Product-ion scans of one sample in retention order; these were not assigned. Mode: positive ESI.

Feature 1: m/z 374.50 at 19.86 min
  112.8950; 18
  129.0542; 17
  149.0240; 100
  163.0757; 22
  165.0898; 16
  167.0339; 16
  199.9262; 14
  221.1400; 12
  227.1278; 56
  228.1291; 13
  267.0002; 16
  279.2268; 12
  281.2503; 13
  285.2579; 13
  293.2425; 14
  297.2612; 14
  299.1604; 12
  331.2654; 21
  333.2733; 13
  341.0891; 27
  347.2540; 14
  355.0739; 37
  356.0678; 18
  358.3676; 42
  359.3767; 27
  361.3135; 13
  363.3176; 18
  365.2066; 22
  365.2797; 21
  366.2742; 18
  368.3107; 15
  369.1302; 17
  369.2360; 15
  370.2897; 39
  371.1088; 21
  371.3183; 14

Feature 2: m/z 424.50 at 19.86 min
  112.8941; 18
  121.0635; 17
  133.0872; 22
  147.0725; 17
  149.0213; 23
  165.0897; 26
  185.1169; 36
  221.0841; 22
  221.1539; 21
  271.1523; 84
  279.2254; 19
  347.3101; 23
  387.3238; 32
  389.3361; 83
  390.3452; 29
  395.3225; 18
  397.2962; 100
  398.2969; 24
  399.2411; 17
  401.2957; 17
  401.3363; 23
  402.3914; 17
  403.3239; 16
  405.3365; 23
  406.2717; 44
  407.2828; 18
  407.3537; 20
  408.3483; 16
  409.2789; 20
  411.3226; 24
  412.3082; 16
  413.3380; 23
  414.3291; 58
  415.2622; 18
  419.2929; 43
  421.3257; 39

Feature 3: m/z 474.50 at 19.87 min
  133.0875; 29
  184.0739; 19
  223.1683; 58
  315.1789; 44
  341.0176; 49
  391.3463; 29
  401.3419; 18
  403.3437; 21
  413.3360; 27
  421.3318; 17
  429.0897; 38
  429.3384; 31
  430.0911; 20
  431.3526; 25
  441.3228; 100
  442.3249; 31
  443.3237; 19
  445.1216; 60
  445.3306; 44
  446.1261; 29
  446.3378; 18
  447.1150; 21
  447.3435; 35
  449.3547; 29
  451.3161; 35
  452.3699; 21
  453.2430; 17
  455.2364; 18
  457.2415; 27
  458.3439; 70
  459.3248; 41
  461.3204; 29
  463.3336; 80
  464.3370; 29
  465.3563; 51
  467.3484; 26

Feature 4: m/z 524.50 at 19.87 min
  104.1058; 33
  133.0849; 15
  147.0653; 14
  184.0729; 100
  223.1683; 27
  281.0511; 54
  282.0526; 17
  291.2281; 18
  359.2063; 20
  375.1707; 24
  431.2334; 20
  473.3650; 16
  485.3471; 60
  486.3554; 17
  487.2962; 62
  488.3026; 22
  501.2993; 51
  502.3028; 18
  502.3718; 65
  503.1075; 20
  503.3166; 36
  503.3756; 20
  504.1234; 13
  504.3293; 34
  505.3423; 66
  506.3556; 56
  507.3585; 45
  508.3636; 27
  509.2894; 20
  519.1334; 25
  519.3051; 42
  520.3188; 12
  521.3224; 100
  522.3246; 52

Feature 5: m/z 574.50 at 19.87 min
  104.1073; 14
  184.0742; 35
  279.2343; 13
  503.2548; 15
  525.2531; 12
  529.2675; 8
  532.3801; 11
  533.3856; 8
  550.3912; 100
  550.6284; 20
  551.3930; 71
  552.3912; 21
  556.4597; 7
  557.3831; 9
  557.4627; 9
  559.2953; 8
  559.3943; 11
  559.4731; 25
  560.4755; 14
  561.3184; 12
  561.4858; 20
  562.3340; 83
  563.2171; 8
  563.3344; 33
  564.3340; 20
  565.3491; 9
  566.4390; 7
  567.3308; 65
  568.3285; 28
  569.3370; 21
  569.4319; 16
  570.4394; 9
  571.3438; 12
  571.4293; 8
  572.3687; 22

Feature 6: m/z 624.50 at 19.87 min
  184.0735; 31
  221.0851; 21
  266.9986; 11
  281.0512; 20
  355.0714; 63
  356.0712; 23
  357.0692; 11
  545.3529; 16
  546.3604; 11
  600.4325; 22
  603.4252; 15
  604.3873; 20
  605.4126; 22
  607.3713; 12
  607.4423; 14
  609.3862; 15
  609.4557; 16
  610.1870; 100
  611.1885; 68
  611.3612; 88
  612.1849; 55
  612.3565; 33
  613.1788; 26
  613.3351; 17
  613.4238; 20
  614.1826; 13
  614.4318; 18
  615.4348; 72
  616.1868; 17
  616.4388; 25
  617.4418; 65
  618.4583; 20
  619.4733; 50
  621.4120; 12
  622.4396; 12

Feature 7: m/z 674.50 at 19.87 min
  157.1213; 13
  184.0722; 74
  185.0752; 6
  215.1632; 5
  429.0844; 7
  616.1756; 5
  639.4727; 12
  640.4772; 5
  653.4332; 7
  654.3950; 6
  654.4421; 6
  655.3753; 34
  656.3860; 9
  656.4940; 100
  657.3796; 9
  657.4986; 44
  658.4977; 17
  659.4019; 5
  661.4276; 21
  662.3827; 5
  662.4489; 6
  663.2954; 4
  663.4211; 10
  664.4216; 6
  664.4658; 4
  665.4461; 7
  666.4738; 7
  667.4625; 4
  668.4510; 4
  671.3211; 4

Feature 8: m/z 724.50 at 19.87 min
  184.0715; 71
  547.3267; 15
  563.3489; 13
  601.2758; 15
  645.4704; 16
  654.4297; 17
  701.3401; 17
  701.5624; 41
  702.3594; 17
  702.5612; 28
  704.4416; 31
  705.4578; 13
  706.5213; 16
  708.3838; 14
  708.4980; 31
  709.4297; 31
  710.4574; 13
  711.4800; 15
  711.5540; 17
  712.4050; 14
  712.4755; 12
  713.4948; 100
  714.4969; 47
  715.2687; 13
  715.4836; 16
  716.4979; 19
  717.1442; 14
  717.5555; 37
  718.4056; 19
  718.5541; 16
  719.4914; 28
  721.4393; 19
  722.5086; 66
  724.5037; 18

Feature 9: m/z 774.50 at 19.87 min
  184.0727; 65
  591.3569; 35
  751.4846; 20
  751.6111; 30
  753.4713; 100
  754.4810; 66
  755.4783; 45
  757.5023; 34
  758.2358; 69
  758.5471; 39
  759.2300; 47
  759.3904; 26
  759.5724; 24
  760.2186; 54
  760.5594; 48
  761.5557; 32
  762.4710; 20
  763.5568; 36
  764.4944; 22
  765.5174; 23
  766.5327; 60
  767.5368; 97
  769.4916; 39
  771.4684; 28
  772.4752; 28

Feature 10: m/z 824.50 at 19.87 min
  184.0752; 44
  526.2890; 18
  566.5148; 36
  588.3600; 18
  800.5887; 23
  803.5976; 55
  804.0449; 20
  804.4832; 36
  805.9893; 19
  806.5536; 21
  807.4824; 26
  809.4840; 20
  810.5816; 37
  811.5372; 39
  812.5406; 23
  812.6108; 19
  813.5197; 18
  813.6394; 20
  814.5441; 31
  815.4717; 26
  815.6390; 61
  816.5954; 23
  817.5451; 23
  817.6405; 37
  818.5604; 23
  818.6545; 23
  819.4357; 22
  820.4362; 29
  820.5977; 100
  821.5930; 44
  822.5518; 19
  822.5967; 18

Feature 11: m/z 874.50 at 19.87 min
  562.3224; 36
  599.5004; 82
  600.4978; 39
  602.4767; 33
  627.5369; 41
  650.5118; 57
  657.4686; 41
  660.4244; 45
  678.3987; 46
  776.3563; 26
  798.4843; 26
  850.5056; 29
  852.4478; 26
  854.5699; 27
  855.5494; 55
  855.6087; 38
  856.4990; 31
  857.6075; 51
  858.4868; 28
  858.5596; 26
  859.0179; 34
  859.5573; 28
  861.0349; 55
  861.5101; 29
  862.3033; 34
  862.4961; 38
  863.5303; 43
  864.5146; 65
  864.6434; 62
  865.6086; 100
  866.5686; 30
  868.5817; 26
  869.5554; 52
  870.0804; 28
  870.5328; 48
  872.0112; 28

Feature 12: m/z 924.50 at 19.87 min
  298.3495; 41
  602.4677; 37
  618.4418; 45
  620.4306; 65
  627.5414; 60
  628.5416; 60
  660.4416; 36
  690.3817; 51
  713.4962; 38
  750.3361; 53
  810.3186; 66
  872.2360; 42
  901.5441; 54
  903.5407; 49
  906.2645; 79
  906.5691; 63
  906.6949; 36
  907.2803; 62
  907.5619; 54
  908.5336; 36
  909.2721; 76
  910.2147; 54
  910.5790; 36
  911.5724; 63
  912.5720; 40
  914.0984; 47
  914.5685; 45
  915.1567; 63
  915.4198; 63
  916.6248; 40
  917.4457; 61
  919.0237; 49
  919.5366; 50
  920.1891; 36
  921.5164; 54
  922.0079; 100

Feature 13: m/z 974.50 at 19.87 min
  562.3271; 34
  672.4133; 22
  674.4037; 24
  842.2275; 19
  898.1871; 37
  900.1743; 20
  902.1969; 29
  903.2342; 23
  916.1628; 35
  951.4750; 18
  951.5439; 44
  952.6829; 50
  953.5316; 31
  953.6586; 49
  954.6094; 31
  954.6717; 21
  954.8942; 23
  957.6334; 25
  958.1731; 18
  958.5563; 24
  959.5606; 21
  960.1714; 21
  960.5014; 18
  960.6174; 32
  961.4952; 29
  962.1567; 18
  964.1400; 30
  964.4401; 38
  964.5840; 24
  966.1513; 18
  966.6919; 100
  968.5708; 35
  970.5034; 33
  970.6955; 22
  971.6476; 18
  972.2081; 22

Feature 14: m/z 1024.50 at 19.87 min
  509.2911; 26
  546.3537; 50
  562.3253; 72
  563.2203; 49
  942.1612; 36
  958.1613; 46
  1001.6097; 37
  1002.5530; 31
  1003.1324; 49
  1003.6801; 62
  1004.1544; 74
  1005.5958; 37
  1006.8458; 31
  1007.4733; 37
  1007.6630; 28
  1008.1143; 56
  1008.6691; 31
  1009.5806; 37
  1010.7198; 28
  1011.5601; 43
  1011.7128; 56
  1011.7661; 38
  1014.5066; 53
  1014.7075; 56
  1015.5984; 31
  1016.6653; 50
  1016.8204; 56
  1017.6426; 100
  1019.5808; 31
  1020.5460; 31
  1020.6840; 56
  1021.6343; 37
  1022.3966; 44
  1022.5935; 31
  1022.6456; 53

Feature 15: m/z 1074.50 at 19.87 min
  562.3364; 64
  572.3838; 46
  588.3478; 49
  680.4181; 46
  713.4854; 68
  924.2083; 50
  942.2633; 54
  960.1644; 71
  982.1497; 56
  1050.7909; 66
  1052.6719; 70
  1052.8748; 41
  1053.7273; 74
  1054.5709; 41
  1055.7482; 75
  1056.2756; 58
  1056.7092; 62
  1057.0305; 41
  1058.5295; 79
  1058.6658; 41
  1061.5981; 41
  1062.5232; 71
  1063.7300; 99
  1064.0671; 58
  1064.8265; 50
  1065.6143; 41
  1066.4988; 99
  1067.5988; 50
  1067.6726; 41
  1067.9357; 83
  1068.6179; 100
  1069.3939; 50
  1070.8867; 75
  1071.5598; 58
  1072.1554; 58
  1072.6229; 42

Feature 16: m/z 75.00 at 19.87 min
  51.0221; 4
  53.0009; 14
  53.0367; 5
  55.0529; 4
  56.0500; 3
  58.0278; 13
  58.8709; 7
  59.0477; 100
  60.0471; 8
  60.0812; 6
  61.0302; 10
  69.0445; 19
  70.0640; 5
  72.0446; 3
  72.0801; 4
  73.0545; 2

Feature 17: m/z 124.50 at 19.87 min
  51.0231; 5
  55.0540; 5
  57.0504; 5
  58.0640; 61
  59.0487; 39
  59.0715; 15
  60.0506; 7
  64.9258; 5
  65.0384; 40
  66.0430; 6
  69.0341; 5
  69.0678; 5
  70.0664; 5
  72.0812; 11
  73.0641; 29
  77.0369; 15
  79.0558; 9
  86.0940; 5
  89.0573; 7
  91.0531; 11
  93.0321; 8
  93.0615; 10
  100.0748; 11
  106.0674; 8
  107.0701; 7
  108.0797; 10
  109.0064; 7
  114.0894; 20
  115.0540; 8
  117.0620; 14
  118.0843; 100
  119.0873; 16
  121.0286; 31
  121.0995; 10
  122.0278; 6
  122.0916; 16

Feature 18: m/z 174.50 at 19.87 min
  57.0695; 12
  59.0483; 20
  65.0379; 13
  69.0691; 10
  73.0634; 15
  89.0606; 10
  91.0534; 20
  93.0684; 9
  102.0907; 17
  105.0703; 14
  106.0710; 10
  107.0481; 14
  109.0636; 9
  112.8946; 10
  115.0567; 13
  117.0599; 10
  121.0292; 12
  130.0642; 25
  133.0842; 27
  135.0440; 31
  135.1007; 24
  136.1175; 13
  149.0229; 81
  150.0233; 13
  157.0881; 11
  158.1012; 16
  158.1535; 100
  159.1552; 18
  161.0967; 12
  162.1124; 22
  163.0423; 28
  163.1203; 15
  164.1071; 11
  167.1108; 13
  170.0970; 22
  171.0977; 10

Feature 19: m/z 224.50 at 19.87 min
  55.0558; 9
  57.0716; 8
  69.0700; 10
  79.0539; 8
  81.0701; 7
  91.0550; 9
  117.0708; 13
  121.0280; 10
  129.0645; 10
  131.0898; 12
  133.1034; 9
  135.1178; 8
  137.0970; 9
  140.9995; 10
  145.1011; 12
  149.0255; 100
  159.0677; 22
  161.1303; 7
  165.0547; 10
  173.0878; 7
  175.1484; 7
  177.0568; 9
  189.1228; 8
  193.1538; 7
  201.1297; 7
  205.1601; 71
  206.1629; 14
  207.0293; 7
  207.1745; 10
  210.1128; 7
  211.1658; 7
  213.1554; 8
  217.1122; 8
  219.1788; 14
  220.1841; 18
  222.1178; 12

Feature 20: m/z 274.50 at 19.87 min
  57.0706; 4
  74.0973; 4
  121.0285; 4
  149.0241; 100
  150.0273; 13
  201.0462; 2
  205.0861; 7
  256.3011; 4

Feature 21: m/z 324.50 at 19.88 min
  81.0703; 25
  95.0858; 19
  98.9840; 19
  111.1175; 26
  112.8970; 38
  114.8938; 19
  133.0981; 19
  135.1159; 19
  147.0809; 58
  163.0760; 25
  169.0842; 20
  183.1035; 32
  186.2204; 22
  215.0222; 18
  221.1149; 17
  281.2485; 58
  282.2525; 17
  285.2415; 19
  299.2598; 21
  300.2661; 20
  300.3555; 100
  301.1437; 71
  303.1575; 17
  304.2980; 81
  305.3019; 22
  307.2251; 23
  307.2593; 19
  310.3167; 20
  311.2642; 23
  314.3373; 24
  317.1139; 86
  318.1177; 17
  319.1109; 17
  319.2264; 22
  321.2414; 46
  322.2533; 20

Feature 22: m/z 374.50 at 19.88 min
  112.8942; 12
  129.0559; 12
  133.0896; 11
  149.0226; 100
  163.0753; 13
  165.0932; 16
  167.0311; 13
  199.0701; 12
  227.1281; 53
  279.1580; 13
  299.1592; 14
  321.2733; 14
  327.2574; 13
  331.2610; 16
  341.0867; 12
  343.2523; 17
  349.2917; 13
  351.1942; 13
  351.2977; 16
  353.2617; 14
  355.0694; 20
  358.3690; 37
  359.1991; 12
  359.2793; 16
  361.2273; 16
  361.3124; 15
  365.1409; 14
  365.2119; 15
  365.2918; 12
  366.2866; 14
  367.2094; 11
  367.2785; 14
  368.3168; 16
  370.2896; 12
  371.2456; 15
  371.3116; 18

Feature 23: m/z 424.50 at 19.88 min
  112.8954; 16
  121.0651; 20
  133.0871; 24
  149.0237; 20
  171.1362; 18
  185.1173; 29
  271.1524; 100
  297.2373; 24
  355.2741; 16
  371.3064; 19
  373.2818; 19
  375.3029; 24
  383.2979; 22
  389.3349; 57
  391.3217; 27
  395.3201; 18
  397.2920; 91
  398.3006; 27
  400.3258; 20
  401.3221; 33
  402.3886; 22
  403.2410; 29
  403.3209; 22
  405.3372; 23
  406.2719; 27
  407.2693; 17
  407.3472; 32
  408.3235; 20
  409.3066; 27
  411.3233; 28
  413.3340; 31
  414.3217; 32
  415.3233; 31
  419.3099; 24
  420.3228; 18
  421.3178; 19

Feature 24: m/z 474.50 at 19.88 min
  133.0879; 19
  147.0678; 23
  184.0726; 20
  221.0846; 23
  223.1735; 28
  291.2342; 22
  315.1802; 69
  341.0177; 54
  391.3412; 36
  403.3302; 23
  408.3678; 21
  411.3252; 21
  413.3429; 28
  417.3335; 23
  427.3235; 24
  429.0887; 28
  429.3333; 27
  431.3546; 28
  433.3477; 21
  441.3224; 100
  442.3254; 27
  445.1195; 48
  445.3367; 54
  446.1197; 22
  447.1193; 18
  447.3470; 35
  449.3649; 22
  451.3186; 23
  457.2338; 23
  458.3481; 65
  459.3484; 18
  461.3244; 35
  463.3401; 64
  464.3445; 34
  465.3524; 56
  471.3357; 21

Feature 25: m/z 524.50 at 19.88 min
  104.1068; 22
  133.0864; 12
  147.0651; 11
  184.0741; 100
  223.1699; 16
  281.0515; 51
  282.0524; 14
  291.2339; 13
  359.2086; 15
  375.1726; 25
  415.0329; 11
  431.2347; 22
  475.4107; 13
  485.3474; 45
  486.3565; 14
  487.2974; 51
  488.3005; 19
  501.2965; 53
  502.3080; 16
  502.3745; 46
  503.1059; 15
  503.3227; 57
  504.3293; 31
  505.3474; 56
  506.3590; 44
  507.3582; 39
  508.3658; 22
  509.2660; 12
  509.3614; 13
  518.3051; 11
  519.1475; 16
  519.3068; 35
  519.4106; 11
  520.3229; 23
  521.3256; 88
  522.3325; 44

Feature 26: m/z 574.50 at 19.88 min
  104.1065; 14
  184.0721; 31
  279.2327; 14
  503.2473; 11
  519.4080; 14
  525.2554; 8
  532.3772; 8
  533.3848; 8
  550.3856; 100
  550.6287; 15
  551.3914; 64
  551.6276; 8
  552.3878; 21
  553.3953; 9
  557.3856; 10
  557.4515; 15
  558.4538; 10
  559.2856; 8
  559.3787; 8
  559.4722; 32
  560.4672; 9
  561.3130; 13
  561.4892; 11
  562.3281; 58
  563.2179; 15
  563.3259; 29
  564.3273; 9
  565.3473; 7
  566.4348; 7
  567.3310; 56
  568.3310; 16
  569.3305; 20
  569.4341; 10
  570.4456; 6
  571.3348; 15
  572.3626; 17

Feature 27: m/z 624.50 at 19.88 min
  184.0711; 29
  221.0838; 20
  266.9983; 12
  281.0479; 21
  355.0663; 61
  356.0706; 20
  357.0622; 13
  545.3440; 21
  601.4440; 23
  602.3962; 17
  603.4152; 23
  604.3871; 23
  605.3881; 26
  607.3377; 19
  607.4525; 17
  608.4066; 23
  609.3879; 18
  610.1808; 100
  611.1806; 73
  611.3500; 78
  612.1795; 49
  612.3646; 22
  613.1874; 23
  613.3464; 23
  613.4278; 24
  614.3575; 13
  615.4308; 62
  616.1769; 21
  616.4339; 28
  617.4497; 61
  618.4303; 19
  619.4100; 16
  619.4702; 37
  620.4156; 13
  620.4786; 11
  621.4065; 15

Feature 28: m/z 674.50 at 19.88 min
  157.1216; 11
  184.0721; 72
  185.0764; 5
  215.1624; 6
  341.0160; 6
  355.0674; 5
  429.0901; 7
  639.4604; 12
  640.4604; 4
  653.4437; 11
  654.4463; 7
  655.3767; 26
  656.3969; 9
  656.4949; 100
  657.3641; 8
  657.4950; 48
  658.3662; 5
  658.4963; 16
  660.4327; 5
  661.4291; 14
  662.4255; 5
  663.3344; 4
  663.4290; 14
  664.4537; 10
  665.4265; 12
  666.4643; 16
  667.4617; 5
  670.4698; 5
  672.4606; 6

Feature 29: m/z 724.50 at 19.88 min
  133.0857; 10
  184.0747; 50
  547.3364; 13
  628.4490; 9
  654.4250; 14
  655.4376; 16
  700.4108; 9
  701.3974; 10
  701.4432; 9
  701.5607; 40
  702.5595; 29
  703.4336; 12
  703.5720; 11
  704.3383; 9
  705.4756; 12
  707.4313; 19
  708.4929; 18
  709.4592; 27
  710.4581; 11
  710.5046; 13
  713.4976; 100
  714.5041; 54
  715.3794; 11
  715.5074; 33
  716.5301; 12
  717.3513; 21
  717.4576; 10
  717.5369; 16
  718.5723; 10
  719.5789; 11
  722.5080; 34

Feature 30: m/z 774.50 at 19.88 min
  184.0713; 27
  562.3257; 13
  689.5350; 14
  749.5126; 13
  751.4989; 16
  752.5081; 22
  753.4868; 100
  754.4910; 30
  754.5352; 12
  755.4562; 25
  756.3600; 15
  756.5005; 16
  757.5103; 15
  758.2300; 45
  758.5403; 11
  759.2283; 34
  760.2142; 29
  760.4568; 18
  760.5490; 24
  763.4053; 11
  766.5322; 50
  767.5037; 29
  768.3867; 10
  768.5303; 11
  769.4600; 10
  770.4525; 11
  770.5075; 15
  771.4484; 19
  772.5048; 12

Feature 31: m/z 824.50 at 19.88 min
  133.0843; 25
  184.0719; 46
  562.3182; 29
  566.5062; 38
  568.5378; 33
  689.4894; 28
  801.4539; 37
  801.5796; 35
  802.5716; 64
  803.5762; 100
  804.5767; 43
  805.5694; 37
  807.4037; 26
  808.5189; 37
  809.5273; 25
  810.5542; 45
  811.5331; 99
  812.6107; 32
  814.6315; 24
  815.6223; 63
  816.5621; 36
  816.6342; 39
  817.0147; 28
  817.6418; 42
  818.5328; 30
  820.5908; 99
  822.5568; 23
  822.6149; 23

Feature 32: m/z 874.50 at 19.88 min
  563.3343; 45
  599.5095; 72
  627.5372; 54
  636.5633; 50
  646.4849; 62
  678.3983; 79
  720.3819; 57
  734.3525; 56
  851.5233; 55
  852.6356; 47
  853.5548; 36
  854.5672; 37
  854.8957; 36
  855.4704; 42
  855.5587; 58
  855.6049; 52
  856.4572; 36
  858.5425; 73
  859.5215; 42
  860.1063; 36
  860.4869; 100
  861.4766; 42
  862.2324; 42
  863.4572; 68
  864.6306; 71
  865.5927; 68
  866.5496; 53
  868.5909; 71
  869.3630; 42
  869.5587; 84
  870.5374; 74
  871.6111; 47

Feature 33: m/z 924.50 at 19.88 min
  298.3487; 37
  355.1202; 36
  562.3251; 36
  627.5422; 100
  628.5446; 55
  660.4421; 41
  664.4270; 43
  713.4910; 37
  754.3274; 48
  796.3185; 64
  812.2974; 83
  814.2721; 39
  888.2059; 36
  890.1725; 59
  902.5602; 76
  903.3750; 55
  903.4940; 62
  904.1949; 46
  905.5246; 51
  906.2310; 53
  906.7024; 67
  907.1021; 51
  907.2810; 97
  907.4485; 37
  908.2573; 37
  908.6508; 46
  909.4996; 35
  909.5693; 55
  912.6227; 37
  914.2081; 60
  917.9742; 42
  919.4922; 65
  921.5425; 44
  922.0123; 40
  922.6758; 35
  924.4922; 42

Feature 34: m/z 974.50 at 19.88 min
  472.5651; 27
  562.3251; 60
  563.2374; 37
  588.3634; 27
  676.4122; 37
  698.3923; 42
  752.3448; 26
  936.1420; 34
  950.6826; 48
  951.5536; 48
  952.6835; 100
  953.4833; 27
  954.1605; 37
  954.6909; 32
  955.4958; 34
  956.5697; 34
  957.5039; 53
  957.6514; 100
  958.5934; 44
  959.4451; 39
  961.4945; 51
  963.5046; 34
  963.5669; 29
  964.1647; 29
  965.5299; 39
  966.6885; 61
  968.5796; 29
  969.7117; 49
  970.6068; 34
  971.5207; 30
  972.6163; 29

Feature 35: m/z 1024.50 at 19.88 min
  547.2162; 100
  562.3307; 76
  563.2110; 38
  588.3426; 58
  942.1732; 55
  972.1165; 49
  1000.6080; 38
  1002.4270; 75
  1003.0142; 76
  1006.5516; 66
  1007.5705; 44
  1008.0508; 56
  1008.5366; 38
  1009.4681; 44
  1009.6835; 44
  1009.7374; 44
  1010.6575; 82
  1011.6365; 50
  1012.1442; 31
  1012.5980; 31
  1013.5478; 60
  1014.5466; 41
  1015.6173; 67
  1015.6598; 57
  1016.3763; 38
  1016.6508; 38
  1017.4797; 44
  1019.6656; 32
  1020.6414; 48
  1021.0505; 57
  1021.9127; 38
  1022.3010; 38
  1022.4319; 32
  1022.6261; 32

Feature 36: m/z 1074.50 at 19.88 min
  298.3437; 25
  503.2374; 31
  562.3328; 30
  563.2156; 39
  946.1638; 44
  956.1420; 42
  992.1117; 79
  1054.6694; 35
  1054.7485; 100
  1055.5656; 76
  1056.1851; 29
  1056.2350; 35
  1056.6991; 89
  1057.1766; 29
  1057.2947; 53
  1057.3925; 47
  1057.5807; 44
  1058.5768; 64
  1061.1384; 41
  1061.6647; 29
  1064.5914; 35
  1065.5276; 36
  1066.6165; 33
  1067.1404; 36
  1067.6483; 41
  1067.9440; 29
  1068.6469; 77
  1069.0441; 27
  1069.6781; 53
  1070.6759; 59
  1071.1815; 59
  1071.5144; 29
  1071.6624; 41
  1072.6935; 36

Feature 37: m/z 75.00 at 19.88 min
  50.0127; 2
  51.0222; 3
  53.0013; 16
  53.0374; 6
  56.0488; 7
  58.0676; 3
  59.0493; 100
  60.0453; 11
  60.0798; 5
  61.0279; 12
  69.0440; 19
  70.0646; 6
  72.0806; 4

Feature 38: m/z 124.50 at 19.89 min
  51.0242; 10
  55.0557; 10
  58.0298; 6
  58.0662; 48
  59.0496; 56
  59.0726; 19
  60.0483; 7
  65.0393; 51
  69.0712; 6
  70.0671; 9
  72.0818; 16
  73.0652; 36
  74.0647; 12
  77.0391; 13
  79.0551; 7
  80.0263; 6
  91.0535; 13
  93.0358; 10
  93.0575; 16
  103.0592; 7
  104.0542; 6
  106.0671; 11
  108.0831; 20
  109.0120; 12
  109.0749; 7
  114.0931; 11
  115.0571; 6
  116.0669; 6
  117.0574; 7
  118.0857; 100
  119.0874; 10
  120.0885; 6
  121.0291; 42
  121.0759; 11
  122.0340; 9
  122.0948; 25

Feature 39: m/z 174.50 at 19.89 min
  57.0695; 9
  59.0486; 9
  73.0629; 15
  77.0396; 16
  81.0699; 9
  89.0614; 9
  91.0560; 13
  93.0680; 17
  102.0901; 12
  105.0728; 11
  107.0493; 12
  107.0840; 9
  112.8954; 13
  117.0740; 16
  121.0298; 10
  129.0700; 8
  130.0649; 15
  133.0977; 9
  135.0455; 22
  135.1015; 20
  148.0961; 9
  149.0241; 86
  150.0279; 9
  151.1122; 10
  152.1433; 17
  156.0842; 12
  157.0846; 9
  158.0990; 11
  158.1540; 100
  159.0771; 15
  159.1564; 18
  162.1129; 18
  163.0396; 15
  163.1255; 9
  170.0919; 11
  172.1079; 12

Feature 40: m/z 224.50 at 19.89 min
  57.0681; 7
  69.0689; 8
  81.0696; 8
  93.0687; 15
  95.0834; 8
  111.0448; 9
  112.8951; 10
  121.0270; 13
  121.0997; 9
  123.0841; 9
  131.0860; 7
  133.0983; 8
  135.1154; 10
  145.1009; 14
  147.1168; 8
  149.0230; 100
  150.0281; 11
  155.0716; 9
  158.0284; 10
  159.0683; 20
  161.0953; 8
  163.1477; 8
  165.0547; 8
  177.0531; 13
  177.1284; 17
  189.1598; 9
  195.1330; 11
  204.1378; 14
  205.1585; 75
  206.1599; 16
  207.1713; 9
  214.0873; 11
  217.1075; 20
  220.1828; 29
  221.1933; 7
  222.1139; 10

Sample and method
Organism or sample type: Homo sapiens
Mass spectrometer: TripleTOF 5600+
Sample: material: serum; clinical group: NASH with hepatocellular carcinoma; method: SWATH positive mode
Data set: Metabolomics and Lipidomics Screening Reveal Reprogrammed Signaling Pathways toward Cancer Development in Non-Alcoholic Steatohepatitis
